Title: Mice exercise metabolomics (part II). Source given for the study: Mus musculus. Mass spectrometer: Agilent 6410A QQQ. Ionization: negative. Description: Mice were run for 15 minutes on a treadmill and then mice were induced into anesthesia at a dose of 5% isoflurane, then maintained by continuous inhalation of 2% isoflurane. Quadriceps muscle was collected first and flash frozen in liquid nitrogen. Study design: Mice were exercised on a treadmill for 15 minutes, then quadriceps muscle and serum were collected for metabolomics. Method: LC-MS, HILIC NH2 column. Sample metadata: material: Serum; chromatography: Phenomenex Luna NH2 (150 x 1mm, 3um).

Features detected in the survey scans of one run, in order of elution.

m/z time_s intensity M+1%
160.845 1394 1.3e3 -
194.919 1394 1.2e3 -
234.927 1395 2.9e3 -
173.962 1395 2.4e3 -
259.927 1395 1.6e3 -
196.907 1395 1.4e3 -
272.888 1395 1.4e3 -
248.976 1395 1.3e3 -
274.882 1395 1.1e3 -
249.038 1396 1.7e3 -
440.877 1396 1.6e3 -
249.042 1397 1.6e3 -
283.268 1397 1.5e3 -
311.914 1398 1.9e3 -
297.826 1398 1.2e3 -
314.908 1399 2.3e3 -
209.942 1399 1.7e3 -
257.825 1399 1.0e3 -
255.240 1400 3.2e3 -
233.929 1400 3.0e3 -
208.075 1400 1.3e3 -
274.886 1400 1.1e3 -
313.913 1401 1.4e3 -
276.935 1401 1.3e3 -
414.880 1401 1.0e3 -
331.925 1401 9.8e2 -
59.018 1402 8.7e2 -
234.924 1403 2.9e3 -
255.825 1403 1.2e3 -
195.812 1403 1.2e3 -
193.056 1403 9.1e2 -
310.906 1404 2.4e3 -
306.080 1404 1.9e3 -
255.237 1405 3.0e3 -
257.926 1406 2.3e3 -
337.901 1406 1.9e3 -
156.948 1406 1.3e3 -
214.918 1407 1.7e3 -
257.822 1407 1.2e3 -
261.059 1407 1.1e3 -
197.810 1409 1.6e3 -
272.887 1409 1.4e3 -
234.927 1410 2.8e3 -
372.975 1410 1.3e3 -
193.058 1410 9.2e2 -
441.878 1410 8.8e2 -
247.045 1412 3.9e3 -
398.866 1414 1.0e3 -
155.951 1419 1.6e3 -
209.941 1419 1.4e3 -
442.870 1419 1.2e3 -
171.144 1419 8.7e2 -
474.847 1420 1.4e3 -
219.853 1420 9.1e2 -
314.913 1422 2.2e3 -
287.915 1422 2.1e3 -
311.917 1422 1.8e3 -
283.270 1422 1.4e3 -
176.053 1422 1.3e3 -
214.919 1423 1.6e3 -
191.024 1423 1.4e3 -
193.060 1424 9.4e2 -
312.913 1425 4.3e3 -
247.049 1425 3.4e3 -
313.912 1426 1.5e3 -
318.891 1426 9.4e2 -
209.938 1427 1.7e3 -
306.078 1427 1.4e3 -
260.924 1427 1.4e3 -
208.074 1427 1.4e3 -
329.927 1427 9.3e2 -
292.895 1428 2.9e3 -
257.930 1428 2.4e3 -
306.083 1428 1.8e3 -
197.813 1428 1.5e3 -
1040.037 1428 9.4e2 -
276.938 1429 9.8e2 -
325.025 1429 9.0e2 -
248.980 1431 1.2e3 -
208.079 1431 1.1e3 -
116.969 1431 8.6e2 -
314.910 1432 2.4e3 -
339.040 1432 1.1e3 -
162.842 1432 1.1e3 -
176.050 1433 1.8e3 -
337.907 1434 1.9e3 -
398.870 1434 9.0e2 -
194.911 1435 9.8e2 -
196.908 1436 1.4e3 -
487.285 1436 1.0e3 -
249.041 1437 1.7e3 -
398.865 1437 8.6e2 -
331.926 1438 9.0e2 -
314.907 1439 1.9e3 29
136.940 1440 3.3e3 -
214.918 1440 1.6e3 -
195.813 1440 1.3e3 -
233.931 1441 3.2e3 -
380.909 1441 1.2e3 -
248.978 1441 1.2e3 -
